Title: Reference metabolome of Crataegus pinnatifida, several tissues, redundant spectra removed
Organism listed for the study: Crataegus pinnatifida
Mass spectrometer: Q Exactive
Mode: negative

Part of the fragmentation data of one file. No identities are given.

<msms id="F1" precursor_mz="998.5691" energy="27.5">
<mz_array>277.2177 278.2190 279.2216 71.0142 398.1391 867.6022 641.9320 938.4562 199.0743 117.9654</mz_array>
<intensity_array>100.0 48.1 26.8 26.7 19.1 18.9 18.6 17.6 17.1 15.6</intensity_array>
</msms>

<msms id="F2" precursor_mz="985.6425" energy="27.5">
<mz_array>407.3326 471.3490 391.3014 427.3593 453.3384 409.3480 441.3380 69.0347 423.3271 377.2862 375.2699 485.3280</mz_array>
<intensity_array>100.0 44.1 14.3 13.0 11.7 10.6 6.6 4.4 3.4 3.3 2.4 2.3</intensity_array>
</msms>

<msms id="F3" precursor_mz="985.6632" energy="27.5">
<mz_array>471.3500 407.3346 470.3378 469.3337 391.3022 409.3104 472.3551</mz_array>
<intensity_array>100.0 15.3 9.9 7.4 4.2 4.1 2.6</intensity_array>
</msms>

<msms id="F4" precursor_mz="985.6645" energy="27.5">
<mz_array>471.3509 469.3329 472.3560 470.3371 409.3115</mz_array>
<intensity_array>100.0 4.7 2.8 2.3 2.0</intensity_array>
</msms>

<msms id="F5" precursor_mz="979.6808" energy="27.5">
<mz_array>507.3250 363.8913 148.0113 544.7039</mz_array>
<intensity_array>100.0 3.4 3.3 3.3</intensity_array>
</msms>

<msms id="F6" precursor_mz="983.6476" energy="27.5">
<mz_array>469.3330 470.3366</mz_array>
<intensity_array>100.0 2.7</intensity_array>
</msms>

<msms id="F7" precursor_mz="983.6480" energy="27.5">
<mz_array>469.3332 470.3375</mz_array>
<intensity_array>100.0 2.9</intensity_array>
</msms>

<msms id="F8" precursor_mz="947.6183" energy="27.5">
<mz_array>491.2939 487.3452 469.3292 444.9483 507.9487 471.3448 391.8857 75.9415 212.8993</mz_array>
<intensity_array>100.0 8.8 7.6 6.4 6.3 6.2 6.0 4.7 4.7</intensity_array>
</msms>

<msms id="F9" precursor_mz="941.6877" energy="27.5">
<mz_array>469.3331 471.3487 423.3282 470.3371</mz_array>
<intensity_array>100.0 26.7 5.5 3.4</intensity_array>
</msms>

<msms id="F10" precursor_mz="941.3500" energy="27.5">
<mz_array>439.1078 96.9601 79.9574 95.9523 110.9759 424.0844 259.0280 137.0245</mz_array>
<intensity_array>100.0 87.4 40.8 11.7 6.0 6.0 2.7 2.2</intensity_array>
</msms>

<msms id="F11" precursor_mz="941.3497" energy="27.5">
<mz_array>96.9602 437.0918 79.9575 191.0560</mz_array>
<intensity_array>100.0 44.7 5.6 2.2</intensity_array>
</msms>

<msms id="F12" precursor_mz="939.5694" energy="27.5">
<mz_array>329.2340 211.1344 229.1449 171.1029 183.1391 99.0816 127.1130 193.1236</mz_array>
<intensity_array>100.0 36.9 21.6 5.9 5.7 4.7 2.8 2.1</intensity_array>
</msms>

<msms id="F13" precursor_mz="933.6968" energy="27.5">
<mz_array>455.3541 933.6973 456.3576 407.3317</mz_array>
<intensity_array>100.0 90.7 2.2 2.0</intensity_array>
</msms>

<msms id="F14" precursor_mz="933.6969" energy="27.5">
<mz_array>455.3540 933.6971 456.3558</mz_array>
<intensity_array>100.0 65.8 3.6</intensity_array>
</msms>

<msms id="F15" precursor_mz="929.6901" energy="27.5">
<mz_array>471.3489 441.3384 457.3366 439.3237 442.3406 393.3177 469.3366 472.3545</mz_array>
<intensity_array>100.0 82.2 44.1 9.0 5.1 2.9 2.4 2.3</intensity_array>
</msms>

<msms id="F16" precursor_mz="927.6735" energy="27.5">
<mz_array>411.3278 455.3176 471.3495 469.3310 453.3384 393.3181 395.2962 391.3009 425.3437 409.3114 412.3319 470.3347</mz_array>
<intensity_array>100.0 94.7 29.5 14.5 11.4 10.9 10.5 8.9 6.9 5.5 4.1 2.4</intensity_array>
</msms>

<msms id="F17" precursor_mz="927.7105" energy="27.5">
<mz_array>469.3331 457.3335 471.3473 470.3370 439.3221</mz_array>
<intensity_array>100.0 11.5 10.0 7.2 2.8</intensity_array>
</msms>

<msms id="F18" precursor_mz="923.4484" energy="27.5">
<mz_array>116.9286 99.9259</mz_array>
<intensity_array>100.0 9.4</intensity_array>
</msms>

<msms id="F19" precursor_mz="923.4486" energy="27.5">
<mz_array>116.9286 99.9259</mz_array>
<intensity_array>100.0 7.4</intensity_array>
</msms>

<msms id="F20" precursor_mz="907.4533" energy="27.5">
<mz_array>116.9287 99.9259</mz_array>
<intensity_array>100.0 6.9</intensity_array>
</msms>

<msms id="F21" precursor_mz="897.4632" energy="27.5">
<mz_array>861.4825 397.1355 207.1031 455.3546 255.2322 108.8529</mz_array>
<intensity_array>100.0 37.4 31.2 27.3 25.9 16.5</intensity_array>
</msms>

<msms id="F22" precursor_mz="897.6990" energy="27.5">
<mz_array>455.3541 441.3384</mz_array>
<intensity_array>100.0 4.6</intensity_array>
</msms>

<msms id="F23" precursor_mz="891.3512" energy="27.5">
<mz_array>191.0564 353.0883 85.0295 93.0345</mz_array>
<intensity_array>100.0 17.2 5.3 2.6</intensity_array>
</msms>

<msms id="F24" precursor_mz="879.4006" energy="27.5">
<mz_array>141.0170 71.0140 191.0558 331.2495 96.9932 85.0296 61.9884 89.0246 266.8661 502.2856 113.0247 101.0247 361.3517 621.9876 754.7665 272.1961 73.0294</mz_array>
<intensity_array>100.0 9.1 8.1 3.6 3.4 3.2 3.1 2.7 2.6 2.5 2.3 2.2 2.2 2.2 2.2 2.1 2.0</intensity_array>
</msms>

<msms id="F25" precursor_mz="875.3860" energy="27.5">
<mz_array>875.3842 71.0140 101.0245 123.0453 715.3510 125.0244 798.4343 549.0605 430.6948 83.8757 418.0041 65.0110</mz_array>
<intensity_array>100.0 17.5 12.0 11.8 11.6 10.8 10.6 9.8 8.8 8.1 7.6 7.1</intensity_array>
</msms>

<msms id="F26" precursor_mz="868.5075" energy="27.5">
<mz_array>61.9884</mz_array>
<intensity_array>100.0</intensity_array>
</msms>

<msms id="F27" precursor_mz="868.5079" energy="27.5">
<mz_array>61.9883 277.2167</mz_array>
<intensity_array>100.0 2.6</intensity_array>
</msms>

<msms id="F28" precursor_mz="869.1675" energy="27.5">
<mz_array>96.9601 299.0200 191.0563 79.9573 771.1960 271.0258</mz_array>
<intensity_array>100.0 4.6 3.0 2.3 2.3 2.2</intensity_array>
</msms>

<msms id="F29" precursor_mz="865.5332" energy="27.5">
<mz_array>277.2177 309.2079 291.1971 253.0929 235.0823 97.0295 101.0244 183.1382 71.0139 195.1392 171.1024 89.0247 233.1556</mz_array>
<intensity_array>100.0 46.6 18.3 8.4 4.6 4.4 4.4 3.8 3.1 3.1 2.7 2.1 2.0</intensity_array>
</msms>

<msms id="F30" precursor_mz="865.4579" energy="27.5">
<mz_array>141.0171 209.1184 277.2184 359.2206 92.1073 231.0995 227.1301 96.9933 637.5556 733.4875 743.2818 283.7481 76.0692 79.9114 188.2243 608.4685 513.3121</mz_array>
<intensity_array>100.0 35.2 23.3 4.4 3.9 3.5 3.4 3.1 2.6 2.6 2.5 2.2 2.1 2.1 2.1 2.1 2.0</intensity_array>
</msms>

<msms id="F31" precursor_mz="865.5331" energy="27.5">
<mz_array>277.2173 309.2076 253.0929 291.1967 197.1185 225.1502 235.0827 209.1552 101.0245 71.0139 171.1024 89.0246 211.1342 251.1652 113.0246</mz_array>
<intensity_array>100.0 22.3 10.8 8.7 6.9 6.0 5.9 4.3 4.0 3.7 3.3 2.8 2.4 2.4 2.1</intensity_array>
</msms>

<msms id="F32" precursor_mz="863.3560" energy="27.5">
<mz_array>119.0502 163.0402 537.2562 325.0933 89.0244 71.0138 99.0089</mz_array>
<intensity_array>100.0 70.1 13.2 12.4 5.8 2.7 2.5</intensity_array>
</msms>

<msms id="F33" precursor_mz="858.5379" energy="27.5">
<mz_array>84.0091 277.2178 82.9541 99.9006 111.8834 619.3292 65.9806 144.1561</mz_array>
<intensity_array>100.0 93.8 25.5 2.4 2.3 2.3 2.0 2.0</intensity_array>
</msms>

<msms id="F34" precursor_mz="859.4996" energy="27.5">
<mz_array>277.2175 327.2183 92.1010 116.9284 859.4906 268.0429 698.5345 144.0541 117.9280 92.0289</mz_array>
<intensity_array>100.0 88.0 52.6 38.4 32.0 19.2 17.9 16.4 15.1 14.9</intensity_array>
</msms>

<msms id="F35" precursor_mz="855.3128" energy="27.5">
<mz_array>116.9286 99.9258 117.0195 73.0295 471.3123 99.0087</mz_array>
<intensity_array>100.0 7.9 4.9 2.9 2.5 2.3</intensity_array>
</msms>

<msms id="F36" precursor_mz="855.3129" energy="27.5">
<mz_array>116.9286 99.9259 117.0193 73.0295</mz_array>
<intensity_array>100.0 7.7 3.4 3.1</intensity_array>
</msms>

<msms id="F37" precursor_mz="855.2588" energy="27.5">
<mz_array>299.0202 271.0253 301.0357 855.2537 300.0277 191.0561 609.1472 546.1399 135.0455 151.0037 96.9600 199.0401 255.0305 243.0302 89.0247 71.0140 227.0350 93.0349 160.0406 161.0250 85.0297 151.0407 92.1013 109.0295</mz_array>
<intensity_array>100.0 64.1 36.2 36.1 30.2 14.1 12.9 7.7 7.6 7.3 7.1 6.6 5.6 5.0 4.9 4.7 4.0 3.9 3.9 3.9 3.7 3.6 2.8 2.3</intensity_array>
</msms>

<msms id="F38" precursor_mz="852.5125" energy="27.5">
<mz_array>61.9883</mz_array>
<intensity_array>100.0</intensity_array>
</msms>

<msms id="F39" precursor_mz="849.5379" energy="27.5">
<mz_array>277.2175 293.2126 275.2019 59.0138 235.1710 253.0931 171.1027 101.0245</mz_array>
<intensity_array>100.0 33.5 25.0 11.2 9.0 7.4 5.0 3.1</intensity_array>
</msms>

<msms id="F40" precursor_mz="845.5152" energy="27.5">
<mz_array>61.9884 782.5192 129.1035</mz_array>
<intensity_array>100.0 7.2 2.1</intensity_array>
</msms>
